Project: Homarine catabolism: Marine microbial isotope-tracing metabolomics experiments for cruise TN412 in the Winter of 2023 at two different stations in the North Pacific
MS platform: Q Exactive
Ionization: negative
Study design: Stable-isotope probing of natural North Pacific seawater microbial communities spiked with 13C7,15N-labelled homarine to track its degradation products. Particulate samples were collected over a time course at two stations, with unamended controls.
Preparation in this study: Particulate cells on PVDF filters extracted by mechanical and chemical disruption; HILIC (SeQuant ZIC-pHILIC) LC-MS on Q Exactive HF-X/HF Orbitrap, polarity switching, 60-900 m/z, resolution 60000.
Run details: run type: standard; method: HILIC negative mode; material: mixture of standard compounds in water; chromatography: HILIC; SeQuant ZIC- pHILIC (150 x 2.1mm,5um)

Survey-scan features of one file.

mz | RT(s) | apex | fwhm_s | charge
75.993 | 1399 | 4.8e5 | 147 | -
90.009 | 1399 | 6.9e5 | 13 | -
82.029 | 1400 | 9.2e5 | 17 | -
108.019 | 1405 | 8.2e5 | 9 | -
66.008 | 1406 | 1.4e6 | 16 | -
75.007 | 1406 | 5.1e5 | 22 | -
111.019 | 1407 | 5.7e5 | 14 | -
61.017 | 1410 | 4.9e5 | 8 | -
105.045 | 1412 | 6.5e5 | 16 | -
108.019 | 1418 | 8.7e5 | 13 | -
111.019 | 1418 | 7.2e5 | 4 | -
75.007 | 1418 | 5.7e5 | 10 | -
76.987 | 1422 | 3.5e6 | 10 | -
66.008 | 1422 | 1.4e6 | 32 | -
148.051 | 1422 | 1.2e6 | 105 | -
93.008 | 1422 | 8.3e5 | 92 | 1
90.009 | 1422 | 7.5e5 | 86 | -
61.987 | 1422 | 7.3e5 | 9 | -
149.046 | 1422 | 4.5e5 | 103 | -
91.029 | 1423 | 2.6e6 | 105 | 1
136.051 | 1423 | 1.7e6 | 104 | -
65.997 | 1423 | 1.1e6 | 31 | -
108.019 | 1423 | 1.0e6 | 10 | -
99.019 | 1423 | 9.7e5 | 23 | -
105.045 | 1423 | 8.7e5 | 16 | -
81.045 | 1423 | 8.5e5 | 38 | 1
124.050 | 1423 | 7.2e5 | 11 | -
120.056 | 1423 | 5.8e5 | 83 | 1
150.066 | 1423 | 4.8e5 | 105 | -
94.029 | 1423 | 4.4e5 | 37 | -
161.046 | 1423 | 4.2e5 | 104 | -
132.056 | 1424 | 1.0e6 | 109 | -
145.051 | 1424 | 7.8e5 | 87 | -
175.062 | 1424 | 4.9e5 | 106 | 1
163.062 | 1425 | 6.8e5 | 112 | -
123.055 | 1425 | 5.5e5 | 110 | -
132.983 | 1426 | 6.5e5 | 78 | -
90.970 | 1432 | 2.4e6 | 306 | -
61.001 | 1432 | 4.2e5 | 95 | -
65.997 | 1433 | 1.2e6 | 13 | -
